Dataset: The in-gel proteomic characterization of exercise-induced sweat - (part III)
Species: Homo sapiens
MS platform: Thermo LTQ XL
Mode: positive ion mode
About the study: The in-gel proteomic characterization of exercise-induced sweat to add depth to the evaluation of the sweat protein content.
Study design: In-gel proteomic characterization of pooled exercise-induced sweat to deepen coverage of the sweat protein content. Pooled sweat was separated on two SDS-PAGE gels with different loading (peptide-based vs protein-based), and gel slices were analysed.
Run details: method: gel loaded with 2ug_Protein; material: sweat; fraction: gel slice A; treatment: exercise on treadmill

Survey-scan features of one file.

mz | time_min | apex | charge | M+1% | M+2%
975.835 | 13.09 | 1.6e4 | - | - | -
868.779 | 13.09 | 1.2e4 | - | - | -
973.835 | 13.09 | 1.0e4 | - | - | -
626.843 | 13.09 | 9.2e3 | - | - | -
427.940 | 13.09 | 5.9e3 | - | - | -
616.832 | 13.09 | 4.7e3 | - | - | -
578.882 | 13.19 | 1.5e4 | - | - | -
980.781 | 13.19 | 1.1e4 | - | - | -
582.859 | 13.19 | 9.7e3 | - | - | -
984.776 | 13.19 | 9.2e3 | - | - | -
842.777 | 13.19 | 9.1e3 | - | - | -
1014.779 | 13.19 | 7.6e3 | - | - | -
853.787 | 13.19 | 6.5e3 | - | - | -
418.995 | 13.19 | 6.3e3 | - | - | -
878.806 | 13.19 | 5.9e3 | - | - | -
1118.751 | 13.19 | 5.8e3 | - | - | -
572.864 | 13.31 | 3.1e4 | - | - | -
796.851 | 13.31 | 3.0e4 | - | - | -
441.923 | 13.31 | 2.8e4 | - | - | -
826.804 | 13.31 | 2.7e4 | - | - | -
436.967 | 13.31 | 1.5e4 | - | - | -
870.820 | 13.31 | 1.4e4 | - | - | -
600.863 | 13.31 | 1.4e4 | - | - | -
720.809 | 13.31 | 1.4e4 | - | - | -
706.801 | 13.31 | 1.3e4 | - | - | -
666.833 | 13.31 | 9.4e3 | - | - | -
762.817 | 13.31 | 8.3e3 | - | - | -
532.855 | 13.31 | 7.6e3 | - | - | -
1254.717 | 13.31 | 7.5e3 | - | - | -
451.870 | 13.31 | 7.2e3 | - | - | -
507.891 | 13.31 | 7.0e3 | - | - | -
472.891 | 13.31 | 6.1e3 | - | - | -
555.915 | 13.44 | 2.3e4 | - | - | -
661.877 | 13.44 | 1.7e4 | - | - | -
544.894 | 13.44 | 1.4e4 | - | - | -
410.913 | 13.44 | 1.2e4 | - | - | -
845.789 | 13.44 | 1.2e4 | - | - | -
1104.767 | 13.44 | 9.5e3 | - | - | -
665.806 | 13.44 | 9.2e3 | - | - | -
482.899 | 13.44 | 9.1e3 | - | - | -
